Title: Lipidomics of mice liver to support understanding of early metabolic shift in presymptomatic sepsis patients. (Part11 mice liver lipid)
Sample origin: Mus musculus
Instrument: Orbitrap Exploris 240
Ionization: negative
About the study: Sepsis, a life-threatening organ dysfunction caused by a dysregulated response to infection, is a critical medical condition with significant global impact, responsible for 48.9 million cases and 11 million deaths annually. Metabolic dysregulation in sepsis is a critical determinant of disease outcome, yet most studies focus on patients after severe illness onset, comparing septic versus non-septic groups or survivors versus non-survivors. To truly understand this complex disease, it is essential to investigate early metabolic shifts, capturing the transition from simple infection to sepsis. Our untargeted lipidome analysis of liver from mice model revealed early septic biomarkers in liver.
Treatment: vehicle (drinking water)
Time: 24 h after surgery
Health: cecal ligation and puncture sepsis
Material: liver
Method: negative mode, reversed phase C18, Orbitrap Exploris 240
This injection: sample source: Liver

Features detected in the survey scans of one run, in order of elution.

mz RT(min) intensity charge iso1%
987.211 8.05 1.1e5 1 66
1115.227 8.05 8.7e4 - -
946.492 8.05 7.9e4 - -
1020.421 8.05 7.8e4 - -
1076.447 8.05 7.8e4 - -
1090.104 8.06 3.0e5 1 109
822.476 8.06 2.4e5 - -
1063.229 8.06 2.2e5 1 93
834.518 8.06 1.9e5 1 23
973.221 8.06 1.6e5 1 37
1102.132 8.06 1.5e5 1 72
976.233 8.06 1.4e5 - -
669.120 8.06 1.3e5 1 62
1056.097 8.06 1.3e5 1 79
203.074 8.06 1.2e5 - -
1177.158 8.06 1.0e5 1 101
1065.124 8.06 1.0e5 - -
867.186 8.06 8.6e4 - -
581.068 8.06 8.5e4 - -
1062.475 8.06 8.1e4 - -
982.531 8.06 7.8e4 - -
988.152 8.06 7.5e4 - -
900.497 8.07 4.5e5 1 45
895.484 8.07 4.2e5 1 36
461.116 8.07 3.8e5 - -
776.522 8.07 3.0e5 1 53
981.227 8.07 1.4e5 - -
1037.210 8.07 1.4e5 1 73
579.070 8.07 1.3e5 - -
378.918 8.07 1.2e5 - -
952.438 8.07 1.2e5 1 68
1036.161 8.07 1.1e5 - -
1095.100 8.07 1.0e5 - -
463.114 8.07 9.5e4 - -
920.563 8.07 9.1e4 - -
1067.065 8.07 7.6e4 - -
840.576 8.08 2.2e5 1 63
884.470 8.08 1.6e5 1 57
878.505 8.08 1.3e5 1 65
890.467 8.08 1.2e5 1 59
